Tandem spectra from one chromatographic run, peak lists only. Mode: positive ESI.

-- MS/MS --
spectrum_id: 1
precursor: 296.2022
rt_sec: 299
145.0586 (40)
159.0684 (787)
160.0729 (56)
168.0806 (133)
172.0775 (302)
173.0842 (39)
183.0677 (61)
184.0766 (1000)
185.0847 (340)
186.0923 (211)
198.0938 (171)
199.0976 (31)
200.1104 (36)
210.0923 (132)
216.8895 (32)
263.3050 (31)
296.2009 (355)

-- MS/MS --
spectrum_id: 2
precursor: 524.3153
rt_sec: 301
98.9723 (189)
187.0651 (203)
196.0773 (203)
203.0283 (170)
203.1010 (175)
209.0760 (255)
211.1317 (613)
229.1392 (184)
263.0430 (217)
263.1189 (415)
301.1372 (198)
305.1201 (472)
329.1222 (330)
331.1489 (179)
357.1861 (783)
381.2598 (1000)
395.4810 (165)
397.2328 (184)

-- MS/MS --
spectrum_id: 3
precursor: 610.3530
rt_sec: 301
71.0513 (107)
81.0734 (132)
85.0309 (219)
160.0436 (135)
192.1256 (113)
243.0231 (113)
263.0466 (210)
270.1967 (100)
294.2089 (103)
298.2228 (1000)
300.2333 (245)
301.2335 (97)
309.0979 (113)
312.2320 (163)
314.2154 (182)
316.8900 (100)
317.1284 (113)
409.1847 (116)

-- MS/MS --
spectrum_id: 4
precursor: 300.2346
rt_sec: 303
159.0697 (213)
160.0709 (25)
168.0790 (26)
172.0763 (173)
173.0812 (24)
184.0759 (193)
185.0835 (86)
186.0913 (40)
198.0912 (16)
199.0981 (13)
298.2184 (406)
300.2334 (1000)

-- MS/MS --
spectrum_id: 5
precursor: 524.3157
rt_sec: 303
71.0493 (116)
169.0455 (119)
187.0556 (132)
203.0188 (208)
211.1327 (472)
245.0327 (107)
245.1171 (206)
263.0555 (141)
263.1253 (166)
305.1327 (143)
335.2698 (123)
357.1883 (575)
381.2618 (1000)
382.2766 (134)
409.1780 (107)
410.1796 (145)
415.2404 (143)
433.2552 (168)

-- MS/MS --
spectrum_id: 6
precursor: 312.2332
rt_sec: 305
146.0590 (187)
159.0678 (617)
160.0736 (226)
172.0754 (458)
174.0534 (232)
175.0621 (738)
183.0689 (204)
184.0743 (448)
186.0574 (163)
188.0709 (533)
198.0912 (277)
221.0969 (189)
227.0964 (647)
245.1038 (1000)
263.1201 (452)
265.1201 (161)
310.2181 (535)
312.2289 (792)

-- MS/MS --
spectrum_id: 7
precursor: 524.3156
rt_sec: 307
71.0512 (193)
158.9968 (145)
185.0154 (201)
211.1312 (998)
221.0340 (143)
245.0463 (195)
263.0442 (361)
263.1142 (461)
269.1031 (198)
281.1230 (216)
287.1107 (158)
305.1278 (394)
349.1591 (163)
357.1891 (1000)
381.2638 (998)
397.2214 (201)
409.1729 (454)
415.2359 (296)

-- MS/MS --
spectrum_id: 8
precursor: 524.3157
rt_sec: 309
153.1290 (196)
171.1380 (297)
177.0093 (162)
182.9953 (146)
203.0219 (186)
211.1296 (750)
221.1091 (146)
245.0258 (241)
245.1059 (323)
263.1072 (241)
305.1295 (294)
331.1421 (146)
349.1499 (170)
357.1892 (631)
381.2589 (1000)
382.2606 (170)
409.1698 (186)
433.2549 (141)

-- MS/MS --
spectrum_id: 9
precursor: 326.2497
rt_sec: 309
145.0532 (27)
159.0682 (167)
160.0794 (60)
168.0832 (33)
170.0573 (29)
172.0761 (437)
173.0817 (65)
183.0718 (24)
184.0730 (159)
185.0863 (44)
198.0918 (153)
199.0941 (79)
200.1076 (38)
211.1056 (28)
212.1100 (36)
226.1216 (27)
324.2336 (479)
326.2500 (1000)

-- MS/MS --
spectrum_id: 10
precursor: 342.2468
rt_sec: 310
158.0715 (55)
159.0682 (545)
162.0591 (122)
172.0744 (280)
173.0794 (84)
176.0777 (73)
184.0764 (178)
185.0797 (97)
186.0641 (58)
188.0739 (91)
189.0633 (50)
198.0902 (182)
199.0952 (94)
202.0848 (90)
243.1843 (50)
324.2319 (170)
340.2307 (307)
342.2443 (1000)

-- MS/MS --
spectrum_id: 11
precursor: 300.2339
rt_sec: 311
159.0683 (292)
160.0776 (49)
168.0829 (46)
172.0754 (132)
173.0822 (111)
174.0872 (16)
175.0642 (59)
176.0720 (19)
184.0770 (170)
185.0820 (147)
186.0869 (33)
200.1052 (25)
212.0703 (21)
242.1515 (24)
245.1086 (45)
270.1757 (17)
298.2184 (492)
300.2338 (1000)

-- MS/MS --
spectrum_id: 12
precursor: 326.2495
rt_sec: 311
145.0535 (39)
159.0678 (173)
160.0739 (84)
171.0645 (26)
172.0758 (459)
173.0824 (127)
175.0642 (28)
183.0680 (32)
184.0752 (201)
185.0798 (101)
186.0908 (59)
198.0921 (234)
199.0965 (75)
200.1013 (59)
212.1075 (35)
225.1142 (23)
324.2346 (511)
326.2488 (1000)

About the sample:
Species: Pseudomonas aeruginosa
Instrument: microTOF LC
Preparation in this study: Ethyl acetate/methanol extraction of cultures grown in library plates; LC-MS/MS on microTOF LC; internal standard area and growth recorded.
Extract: ethyl acetate/methanol
Strain: PA14
Genotype: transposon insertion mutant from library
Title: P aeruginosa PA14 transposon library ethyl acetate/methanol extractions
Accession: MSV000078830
